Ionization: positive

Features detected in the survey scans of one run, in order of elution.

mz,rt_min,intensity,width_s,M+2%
568.397,15.68,2.1e1,4,-
694.666,15.68,1.5e1,7,-
140.993,15.69,5.7e1,5,-
601.513,15.69,3.2e1,4,-
642.560,15.69,3.2e1,4,-
146.983,15.69,2.7e1,12,-
700.626,15.69,2.6e1,5,-
480.424,15.69,2.4e1,7,-
622.580,15.70,6.6e1,10,-
540.519,15.70,5.3e1,6,-
690.635,15.70,3.2e1,9,-
586.483,15.70,3.9e1,5,-
496.450,15.70,3.1e1,4,-
609.560,15.70,2.7e1,4,-
165.992,15.70,2.5e1,6,-
704.656,15.70,2.5e1,7,-
527.517,15.70,1.9e1,5,-
726.625,15.70,1.8e1,5,-
676.615,15.71,3.5e1,4,-
640.528,15.71,1.9e1,4,-
604.537,15.72,7.5e1,11,-
522.470,15.72,4.8e1,8,-
145.959,15.72,3.3e1,7,-
498.465,15.72,3.1e1,5,-
427.279,15.72,2.7e1,5,-
597.578,15.72,1.7e1,4,-
594.555,15.73,8.0e1,4,-
512.484,15.73,4.6e1,11,-
520.456,15.73,4.4e1,2,-
651.604,15.73,3.2e1,5,-
583.567,15.73,2.3e1,4,-
528.519,15.73,2.0e1,7,-
519.423,15.73,1.4e1,8,-
313.261,15.74,2.8e1,5,-
514.490,15.74,2.7e1,8,-
110.022,15.74,2.6e1,11,-
569.552,15.74,2.5e1,6,-
938.521,15.75,5.8e1,5,-
600.374,15.75,5.4e1,3,-
508.453,15.75,4.3e1,10,-
635.572,15.75,4.1e1,8,-
223.983,15.75,3.2e1,7,-
557.546,15.75,1.4e1,5,-
554.524,15.75,7.8e1,36,-
141.000,15.75,5.1e1,6,-
647.586,15.75,2.9e1,9,-
570.555,15.75,2.9e1,3,-
716.643,15.75,2.0e1,5,-
470.443,15.75,1.9e1,7,-
712.632,15.75,1.7e1,5,-
734.687,15.75,1.7e1,5,-
596.562,15.76,6.2e1,11,-
624.590,15.76,5.8e1,6,-
526.494,15.76,5.6e1,21,-
593.542,15.76,5.5e1,3,-
630.545,15.76,5.0e1,12,-
534.459,15.76,4.7e1,4,-
182.964,15.76,4.7e1,6,-
243.881,15.76,4.4e1,5,-
595.556,15.76,4.3e1,15,-
628.542,15.76,4.1e1,4,-
496.458,15.76,3.3e1,5,-
482.445,15.76,2.8e1,7,-
696.601,15.76,2.1e1,4,-
468.418,15.76,1.9e1,4,-
641.509,15.76,1.8e1,3,-
284.890,15.76,1.8e1,3,-
113.972,15.76,1.6e1,6,-
607.393,15.77,7.3e1,4,-
588.507,15.77,6.3e1,5,-
569.398,15.77,3.1e1,4,-
556.539,15.77,2.9e1,3,-
484.454,15.77,2.9e1,16,-
525.489,15.77,2.8e1,7,-
932.552,15.77,2.8e1,12,-
523.466,15.77,2.7e1,9,-
492.435,15.77,2.0e1,4,-
182.187,15.77,2.0e1,5,-
564.509,15.78,8.0e1,12,-
632.566,15.78,5.7e1,3,-
406.308,15.78,3.8e1,8,-
684.598,15.78,2.7e1,4,-
673.587,15.78,2.2e1,4,-
735.382,15.78,2.1e1,5,-
545.446,15.78,1.8e1,3,-
576.507,15.79,7.9e1,3,-
548.480,15.79,6.0e1,35,-
144.984,15.79,6.0e1,8,-
536.479,15.79,5.9e1,35,-
398.199,15.79,4.7e1,3,-
656.558,15.79,3.1e1,5,-
615.525,15.79,3.0e1,10,-
718.655,15.79,2.4e1,7,-
645.554,15.79,2.2e1,6,-
215.123,15.79,1.4e1,5,-
499.483,15.79,1.4e1,5,-
136.023,15.79,1.4e1,8,-
605.529,15.80,4.7e1,5,-
563.486,15.80,4.2e1,6,-
666.635,15.80,4.1e1,8,-
